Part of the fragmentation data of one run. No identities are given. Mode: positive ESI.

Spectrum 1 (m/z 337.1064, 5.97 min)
mz:
337.108 335.187 283.008 277.191 272.990 267.978 223.006 221.108 221.038 218.044 214.061 203.033 140.057 135.000
height:
100 9 8 7 7 10 7 10 8 6 5 7 8 7

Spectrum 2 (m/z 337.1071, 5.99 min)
mz:
337.107 331.212 313.299 303.187 297.326 276.010 256.994 247.112 231.737 224.061 216.914 179.959 145.075 109.103
height:
100 7 12 7 10 10 13 8 6 9 12 9 15 7

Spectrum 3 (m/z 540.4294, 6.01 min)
mz:
540.426 499.014 395.482 331.214 297.172 288.278 276.973 271.282 270.279 241.104 233.078 197.085 181.088 169.087
height:
100 4 5 7 10 5 5 10 54 5 4 7 6 13

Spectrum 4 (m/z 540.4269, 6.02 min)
mz:
540.428 538.403 452.252 396.776 381.761 332.245 321.212 288.295 282.255 271.283 270.282 220.278 197.080 169.086
height:
100 5 5 4 7 5 4 6 4 8 41 4 4 11

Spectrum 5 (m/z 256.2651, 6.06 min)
mz:
256.266 240.250 236.135 224.153 221.030 210.924 200.202 187.147 187.123 186.180 135.086 119.086 102.092 99.107
height:
100 4 6 5 5 4 5 4 4 6 4 5 5 5

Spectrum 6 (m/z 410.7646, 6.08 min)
mz:
410.764 408.768 362.211 361.206 343.198 343.163 339.220 335.810 303.189 258.042 190.953 163.016 151.032 86.098
height:
69 14 17 45 100 18 32 14 29 15 14 15 14 24

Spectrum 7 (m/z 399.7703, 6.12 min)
mz:
358.975 358.135 357.226 349.228 348.011 341.065 339.219 331.212 329.171 321.211 314.204 313.203 295.172 99.115
height:
15 14 23 14 15 15 100 64 19 23 16 19 14 13

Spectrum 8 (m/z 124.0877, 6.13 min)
mz:
124.087 96.048
height:
100 21

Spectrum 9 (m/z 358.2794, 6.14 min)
mz:
358.279 356.395 356.281 356.062 340.940 332.077 320.158 312.277 300.064 270.163 255.291 254.287 95.091 83.084
height:
100 9 10 13 10 10 11 14 12 10 9 24 11 17

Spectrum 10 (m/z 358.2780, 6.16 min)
mz:
358.276 341.251 338.346 337.111 335.674 332.891 315.973 314.987 283.987 282.688 217.934 131.001 115.022 83.088
height:
100 9 9 8 9 10 12 10 8 14 14 7 13 12

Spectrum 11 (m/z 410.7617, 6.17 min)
mz:
393.268 382.254 381.752 362.208 361.207 358.243 344.199 343.196 339.222 263.130 181.030 163.020 148.127 124.999
height:
22 28 43 34 81 21 39 100 27 24 29 28 24 30

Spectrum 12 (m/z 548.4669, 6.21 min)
mz:
548.471 546.433 545.295 514.309 467.066 411.277 288.290 271.286 270.931 270.281 220.178 219.177 203.145 184.074
height:
100 2 3 2 2 3 3 8 2 45 13 40 3 6

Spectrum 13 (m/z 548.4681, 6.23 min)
mz:
548.469 383.251 313.061 288.294 271.287 270.280 270.225 259.169 220.177 219.176 216.982 204.157 203.150 184.073
height:
100 2 2 2 8 42 2 2 2 34 2 2 5 6

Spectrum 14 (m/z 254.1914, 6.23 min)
mz:
254.192 238.241 225.154 221.152 213.902 213.153 210.132 208.113 177.154 176.113 162.131 161.984 153.941 121.031
height:
100 7 12 5 4 4 6 4 23 5 13 4 4 4

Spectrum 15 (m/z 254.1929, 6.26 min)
mz:
254.192 250.171 219.149 214.223 211.137 210.136 208.114 177.155 176.142 175.100 162.130 126.137 116.060 97.059
height:
100 6 7 6 7 9 15 13 11 8 31 6 6 6

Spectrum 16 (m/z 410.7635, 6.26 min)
mz:
410.768 373.271 367.201 362.211 361.204 344.197 343.194 331.219 313.206 238.100 229.074 184.081 163.016 125.000
height:
100 23 18 20 39 39 100 29 25 18 20 30 42 19

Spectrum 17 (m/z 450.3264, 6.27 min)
mz:
450.327 434.391 414.025 401.198 344.199 333.907 295.214 198.043 154.942 139.026 138.022 120.013 102.049 97.101
height:
100 3 3 3 5 3 3 16 2 5 59 2 2 3

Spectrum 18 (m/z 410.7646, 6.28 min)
mz:
410.763 402.771 391.802 380.276 362.208 361.208 360.031 344.202 343.192 201.047 163.014 161.016 125.000 86.098
height:
74 13 14 14 13 36 15 26 100 14 20 12 35 15

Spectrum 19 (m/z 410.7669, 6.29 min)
mz:
381.954 381.734 362.225 361.207 344.200 343.197 331.218 303.190 263.103 211.112 163.019 108.097 98.063 86.097
height:
14 14 24 51 15 100 28 15 13 14 13 13 13 16

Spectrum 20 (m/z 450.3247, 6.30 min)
mz:
450.326 431.366 404.753 403.756 399.774 357.232 349.240 333.235 198.044 184.076 140.022 139.029 138.022 101.993
height:
100 4 3 3 2 3 3 2 11 4 3 3 83 3

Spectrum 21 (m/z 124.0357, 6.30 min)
mz:
124.087 124.056 123.057 122.965
height:
18 18 100 5

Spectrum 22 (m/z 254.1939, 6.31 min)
mz:
254.194 223.131 220.140 219.215 185.149 177.147 176.143 163.137 162.129 158.980 148.112 135.121 117.957 107.089
height:
100 10 9 8 12 8 8 18 24 9 9 9 8 12

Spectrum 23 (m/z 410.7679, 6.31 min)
mz:
410.763 381.757 372.755 361.211 344.197 343.195 339.215 331.204 321.215 303.170 184.037 177.058 163.017 86.098
height:
71 19 16 48 26 100 12 15 13 11 12 21 15 10

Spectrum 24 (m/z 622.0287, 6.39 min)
mz:
622.032 620.449 619.367 586.852 558.015 518.595 476.005 463.812 367.197 331.204 287.946 285.967 204.977 124.128
height:
100 6 8 6 7 6 6 6 6 8 6 7 6 7

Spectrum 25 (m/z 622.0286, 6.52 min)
mz:
622.029 619.343 540.009 478.327 457.206 415.993 382.213 287.953 246.922 243.939 229.924 184.077 157.117 121.027
height:
100 5 12 6 4 4 5 8 5 9 5 6 4 5

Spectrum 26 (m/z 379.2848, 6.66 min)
mz:
377.738 377.291 371.144 369.206 365.843 363.306 352.085 348.696 319.133 274.962 234.148 232.074 189.006 91.058
height:
57 53 43 45 62 55 55 100 55 43 55 45 47 49

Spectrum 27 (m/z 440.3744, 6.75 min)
mz:
440.376 419.268 418.799 394.362 382.022 361.218 263.711 256.815 250.988 205.095 188.091 128.071 128.045 109.108
height:
100 7 6 9 4 5 5 4 4 5 7 67 4 4

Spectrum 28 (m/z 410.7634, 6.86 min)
mz:
410.763 381.746 372.751 362.209 361.200 344.199 343.198 339.219 331.211 313.208 303.184 211.068 163.016 86.096
height:
66 16 17 12 53 18 100 23 24 16 21 14 15 26

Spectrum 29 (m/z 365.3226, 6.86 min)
mz:
365.319 363.308 247.251 217.202 191.187 157.096 156.091 147.119 145.101 143.086 133.114 123.114 119.086 109.097
height:
100 26 14 17 14 26 18 14 15 14 17 15 14 16

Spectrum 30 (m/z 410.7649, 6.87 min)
mz:
410.762 381.749 362.215 361.211 353.199 344.195 343.195 337.174 333.225 313.216 303.185 283.269 124.998 86.098
height:
39 14 15 41 11 20 100 11 13 14 24 11 10 26

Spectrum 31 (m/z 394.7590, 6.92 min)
mz:
392.783 381.748 373.254 372.756 350.229 349.228 331.220 313.208 304.184 303.186 268.161 267.166 163.023 124.998
height:
13 41 16 27 12 15 100 29 12 41 18 13 18 13

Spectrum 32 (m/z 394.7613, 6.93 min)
mz:
392.781 382.758 382.261 381.754 373.257 372.754 367.209 331.214 313.205 304.189 303.186 219.180 163.016 86.097
height:
30 33 34 51 23 45 23 100 38 31 89 31 48 23

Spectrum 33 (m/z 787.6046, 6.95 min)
mz:
787.611 785.581 784.582 783.570 605.552 186.080 185.078 184.075 125.002 86.097
height:
7 3 12 13 2 4 15 100 4 4

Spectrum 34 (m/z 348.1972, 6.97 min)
mz:
348.197 336.158 335.155 317.142 309.176 267.117 220.179 219.175 211.231 211.058 203.145 193.039 133.101 119.088
height:
100 10 66 27 7 7 33 98 6 6 39 9 10 9

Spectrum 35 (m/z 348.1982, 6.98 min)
mz:
348.197 337.176 336.156 335.155 317.143 281.146 263.136 259.167 220.178 219.177 203.148 136.067 133.100 119.085
height:
96 6 4 38 7 5 6 5 19 100 7 5 6 6

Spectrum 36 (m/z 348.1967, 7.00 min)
mz:
348.201 337.164 335.155 317.144 250.990 221.182 220.181 219.175 219.120 203.148 194.052 175.111 163.030 158.109
height:
100 4 25 8 3 4 11 40 4 7 5 3 7 3

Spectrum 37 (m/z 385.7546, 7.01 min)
mz:
385.759 383.287 373.766 357.238 348.702 339.221 332.221 331.216 330.206 329.201 313.203 311.191 303.181 86.099
height:
38 27 35 27 19 42 28 100 19 65 23 36 59 28

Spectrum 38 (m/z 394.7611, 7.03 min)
mz:
382.743 381.754 372.884 372.747 343.211 331.219 313.207 303.190 285.174 220.177 184.076 163.012 124.998 86.097
height:
19 67 15 25 15 100 21 56 44 20 28 27 18 51

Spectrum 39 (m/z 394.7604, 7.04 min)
mz:
382.252 381.755 373.250 372.742 348.193 333.187 331.216 331.178 313.202 303.182 285.168 283.230 183.034 163.015
height:
34 41 36 25 28 18 59 16 25 100 17 15 20 22

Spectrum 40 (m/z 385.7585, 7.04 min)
mz:
385.757 383.338 383.257 339.230 332.224 331.216 330.209 313.203 311.188 303.184 285.180 216.987 163.016 86.096
height:
25 12 11 26 15 100 15 29 28 15 12 14 13 23

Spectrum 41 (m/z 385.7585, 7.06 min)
mz:
385.760 383.282 365.318 349.224 339.224 331.217 329.203 321.214 313.209 311.191 303.183 293.181 285.162 163.017
height:
70 30 19 34 18 53 59 15 33 100 31 19 14 28

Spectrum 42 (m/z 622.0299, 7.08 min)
mz:
622.031 619.371 552.529 540.003 516.693 478.326 475.994 415.870 247.930 245.934 231.150 140.072 122.144 82.947
height:
100 5 6 16 6 6 6 5 7 6 7 7 5 5

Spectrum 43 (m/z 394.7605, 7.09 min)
mz:
383.746 381.755 372.759 367.200 333.216 331.216 329.176 314.211 313.208 304.183 303.189 297.219 163.027 85.986
height:
19 49 72 21 22 92 16 36 50 26 100 17 16 16

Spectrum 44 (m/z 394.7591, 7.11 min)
mz:
381.757 372.749 351.178 349.222 332.215 331.221 313.204 304.188 303.185 285.186 189.008 184.077 163.019 125.001
height:
67 18 16 37 25 100 26 27 80 16 22 16 16 17

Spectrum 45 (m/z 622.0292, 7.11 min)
mz:
622.028 540.016 435.342 419.278 393.972 351.961 288.196 247.150 245.942 243.951 212.918 186.015 145.049 130.068
height:
100 12 4 4 5 5 4 4 7 4 7 5 4 4

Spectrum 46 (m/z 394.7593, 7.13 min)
mz:
393.227 382.254 381.750 373.252 372.748 353.023 332.217 331.216 314.210 304.194 303.185 184.074 174.993 163.021
height:
16 28 30 16 28 15 19 44 20 14 100 16 22 17

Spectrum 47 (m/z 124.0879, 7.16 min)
mz:
124.088 124.057 124.038 123.997 123.964 123.106 123.057
height:
13 7 14 4 3 5 100

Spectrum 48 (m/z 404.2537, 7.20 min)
mz:
392.766 385.760 361.208 349.204 343.197 339.231 331.220 331.193 313.208 311.176 295.200 166.087 149.064 120.081
height:
11 23 22 13 36 12 20 14 12 14 16 100 11 71

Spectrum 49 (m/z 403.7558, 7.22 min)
mz:
403.757 394.762 385.754 385.334 362.443 357.226 331.219 329.203 311.192 228.972 166.087 163.018 140.982 120.082
height:
20 28 23 33 14 12 42 29 13 13 100 18 14 63

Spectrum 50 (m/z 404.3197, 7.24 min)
mz:
402.286 387.333 385.751 385.336 347.082 343.194 329.211 313.205 311.193 184.064 166.087 137.030 120.079 87.101
height:
19 14 14 26 15 15 34 16 49 15 100 13 24 14

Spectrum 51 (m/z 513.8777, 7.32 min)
mz:
478.336 476.317 395.766 395.262 394.764 386.264 385.756 331.219 329.204 313.204 311.191 257.255 240.240 239.242
height:
35 48 24 26 75 39 100 47 43 23 43 33 29 21

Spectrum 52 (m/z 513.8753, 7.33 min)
mz:
478.326 476.320 395.262 394.763 387.278 386.759 386.260 385.758 385.711 331.216 329.204 313.211 311.191 303.181
height:
29 64 18 72 15 21 29 100 13 39 28 22 40 15

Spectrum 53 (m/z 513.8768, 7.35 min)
mz:
478.328 477.312 476.311 395.251 394.762 386.258 385.977 385.754 339.218 332.222 331.218 313.207 311.191 86.100
height:
29 15 47 38 86 39 15 97 19 19 100 38 44 15

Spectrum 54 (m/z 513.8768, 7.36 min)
mz:
478.325 476.318 395.262 394.762 386.759 386.255 385.759 331.216 313.208 311.197 304.193 293.180 239.241 184.074
height:
37 80 69 97 36 33 100 64 53 71 41 27 39 29

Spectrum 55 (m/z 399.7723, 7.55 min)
mz:
399.771 388.251 386.775 368.206 357.232 339.227 333.256 331.215 313.205 206.209 203.064 184.084 86.108 86.101
height:
30 27 30 26 73 100 24 48 31 34 24 24 30 26

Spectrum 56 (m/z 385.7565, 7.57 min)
mz:
385.761 383.282 339.223 338.347 331.217 329.201 313.199 312.195 311.190 303.186 258.043 184.078 163.018 86.096
height:
22 20 17 21 100 55 17 26 72 27 16 21 22 17

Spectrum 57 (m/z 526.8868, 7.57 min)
mz:
525.368 504.358 478.326 477.322 476.321 394.761 387.750 386.254 385.757 331.219 313.210 312.191 311.195 216.981
height:
24 18 59 20 39 49 21 26 100 88 40 18 76 18

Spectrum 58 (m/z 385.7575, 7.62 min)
mz:
385.756 339.360 339.227 338.344 332.227 331.217 329.201 313.209 311.194 198.972 163.017 162.951 125.001 86.097
height:
59 29 33 55 15 100 55 41 84 28 57 18 37 17

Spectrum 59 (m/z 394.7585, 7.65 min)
mz:
385.751 381.731 373.249 357.236 331.219 327.170 326.169 303.188 283.261 201.006 198.995 180.956 164.986 163.019
height:
32 42 54 44 100 32 38 86 33 37 44 32 32 66

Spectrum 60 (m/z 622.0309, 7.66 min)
mz:
622.032 620.356 619.371 601.417 546.972 540.007 385.306 344.354 309.954 287.952 243.940 185.075 175.088 87.047
height:
100 4 7 4 12 7 5 7 7 4 6 7 4 4

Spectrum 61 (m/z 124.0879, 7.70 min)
mz:
124.090 116.971 115.966 101.945 88.013
height:
100 9 11 9 13

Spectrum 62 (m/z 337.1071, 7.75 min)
mz:
337.106 331.890 319.208 317.273 314.022 305.242 226.221 137.129
height:
100 17 9 14 16 10 11 17

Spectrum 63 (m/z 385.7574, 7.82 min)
mz:
385.754 367.336 339.217 333.236 331.216 329.206 313.207 311.187 293.183 184.075 159.116 131.086 125.000 97.100
height:
41 17 13 17 100 48 35 57 12 20 23 18 26 24

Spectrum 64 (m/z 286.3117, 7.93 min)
mz:
286.311 284.296 279.904 271.241 268.311 268.167 261.896 234.884 228.896 220.876 209.045 116.970
height:
100 7 13 9 6 7 21 8 5 7 6 9

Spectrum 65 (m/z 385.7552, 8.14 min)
mz:
383.289 373.771 339.347 338.340 331.219 330.211 329.205 314.217 313.202 311.198 270.814 233.971 124.997 121.106
height:
26 12 15 23 100 22 47 13 30 69 13 15 20 13

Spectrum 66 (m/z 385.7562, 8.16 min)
mz:
383.447 367.025 352.145 338.343 331.222 330.228 329.202 313.211 311.189 295.191 203.185 184.084 86.099 83.092
height:
18 19 18 55 100 27 58 50 73 26 18 22 61 23

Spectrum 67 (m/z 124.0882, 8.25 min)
mz:
124.089 115.966
height:
100 13

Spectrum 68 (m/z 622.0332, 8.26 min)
mz:
622.028 619.367 540.016 477.997 475.993 413.976 349.968 329.963 308.943 245.937 208.967 203.128 188.004 133.100
height:
100 13 6 6 11 9 6 12 5 6 4 6 4 6

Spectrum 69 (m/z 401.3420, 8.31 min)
mz:
401.342 378.746 365.324 340.234 339.229 331.227 331.214 329.209 313.206 239.244 189.131 161.106 149.099 123.118
height:
100 6 8 5 11 10 9 6 6 5 5 5 6 6

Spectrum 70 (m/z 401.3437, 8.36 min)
mz:
401.344 357.234 340.224 339.225 330.206 329.193 288.146 272.149 174.139 147.079 133.100 120.080 105.070 83.085
height:
100 14 14 12 8 16 8 8 7 8 9 7 8 7

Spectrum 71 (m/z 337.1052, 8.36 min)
mz:
335.195 321.322 308.900 308.862 252.234 250.027 149.135
height:
52 43 57 100 70 32 68

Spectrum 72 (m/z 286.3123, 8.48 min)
mz:
286.311 279.842 275.195 263.888 262.903 253.916 243.885 211.161 211.104 162.103 133.915
height:
100 5 8 9 18 10 12 9 5 8 9

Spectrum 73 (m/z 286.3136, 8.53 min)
mz:
286.314 279.895 261.909 256.892 233.903 230.890 207.883 153.135 152.978 149.133 129.072 115.081 111.082 89.052
height:
100 9 10 8 25 9 12 10 16 13 12 15 9 11

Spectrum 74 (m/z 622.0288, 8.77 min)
mz:
622.031 620.370 619.359 558.021 477.988 475.992 356.953 344.939 329.958 312.929 287.946 246.940 245.939 81.067
height:
100 12 14 7 14 9 6 7 7 6 8 7 7 6

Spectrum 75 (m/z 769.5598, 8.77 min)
mz:
769.562 766.554 765.616 629.540 628.540 627.535 385.278 366.137 341.306 330.289 283.279 203.186 184.075 146.983
height:
18 6 6 5 24 100 4 9 18 6 4 9 25 8

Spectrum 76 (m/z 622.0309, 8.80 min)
mz:
622.028 620.396 619.370 605.176 540.014 417.991 414.194 329.956 275.298 245.940 228.915 201.166 185.953 87.044
height:
100 14 17 6 12 6 6 6 5 5 6 6 11 9

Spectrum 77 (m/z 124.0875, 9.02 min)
mz:
124.088 115.967
height:
100 20

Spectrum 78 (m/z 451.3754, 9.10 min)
mz:
451.378 445.268 418.770 386.193 368.202 279.172 268.173 240.103 177.004 175.909 174.988 165.008 145.103 115.963
height:
100 12 16 15 14 18 10 14 12 12 11 11 14 12

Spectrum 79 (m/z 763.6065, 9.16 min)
mz:
763.609 761.591 760.586 759.575 185.078 184.075 125.001
height:
7 7 16 3 7 100 4

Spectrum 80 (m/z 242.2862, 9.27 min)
mz:
155.975 153.158 143.954 129.090 97.104 85.103
height:
33 45 38 36 53 100

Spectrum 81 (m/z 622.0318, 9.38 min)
mz:
622.032 620.360 619.360 477.985 475.980 473.010 456.005 446.740 393.966 391.986 320.257 252.932 246.925 245.940
height:
100 13 25 7 5 6 5 6 6 8 5 6 7 6

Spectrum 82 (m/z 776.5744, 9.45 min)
mz:
776.582 774.534 637.557 597.483 575.501 548.553 385.282 366.147 274.100 264.270 204.092 185.077 184.076 146.982
height:
24 6 9 5 4 4 4 7 4 10 4 11 100 5

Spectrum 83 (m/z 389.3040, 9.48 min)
mz:
389.301 387.271 387.236 387.199 387.090 367.278 346.319 344.182 341.172 278.288 276.128 260.970 233.040 177.111
height:
100 2 3 11 4 2 1 3 3 2 3 4 3 2

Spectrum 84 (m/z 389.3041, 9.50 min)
mz:
389.303 387.277 387.200 378.153 341.183 329.168 316.191 283.285 283.088 281.215 215.067 208.968 163.018 136.073
height:
100 4 24 4 8 5 4 4 8 3 5 5 5 5

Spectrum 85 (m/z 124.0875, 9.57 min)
mz:
124.085 115.966 109.013 83.063
height:
100 15 12 16

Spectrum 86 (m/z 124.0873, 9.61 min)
mz:
124.086 115.967
height:
100 8

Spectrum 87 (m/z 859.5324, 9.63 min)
mz:
859.525 856.619 856.571 673.513 651.536 601.500 600.514 599.504 538.516 313.278 305.982 264.268 208.001 184.076
height:
32 13 19 14 12 11 32 100 10 15 12 20 69 62

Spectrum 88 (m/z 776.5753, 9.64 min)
mz:
776.576 774.594 758.581 637.552 415.321 366.141 364.265 292.107 265.276 264.268 186.077 185.080 184.075 86.099
height:
19 6 9 7 7 5 5 6 4 8 4 6 100 5

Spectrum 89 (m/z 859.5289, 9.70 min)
mz:
859.526 857.581 845.602 673.513 600.509 599.507 521.516 520.509 313.275 282.282 264.272 252.269 208.000 184.075
height:
35 11 10 24 43 97 12 33 22 19 46 18 69 100

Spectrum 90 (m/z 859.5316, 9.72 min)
mz:
859.525 856.569 856.463 673.516 651.524 600.509 599.504 538.521 520.510 313.271 264.270 208.003 185.073 184.075
height:
18 9 8 10 7 39 100 14 16 21 38 20 8 49

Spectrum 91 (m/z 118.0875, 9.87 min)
mz:
118.088 118.033 117.983 117.960 116.971
height:
100 2 3 11 4

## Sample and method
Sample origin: Mus musculus
Acquired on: Bruker impact HD (Q-TOF)
Preparation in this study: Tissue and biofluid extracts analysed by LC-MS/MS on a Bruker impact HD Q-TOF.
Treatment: poly(I:C) (maternal immune stimulation)
Time: embryonic day 17.5
Material: fetal brain
Project: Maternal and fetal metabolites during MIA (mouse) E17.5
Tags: Microbiome, pregnancy, fetomaternal
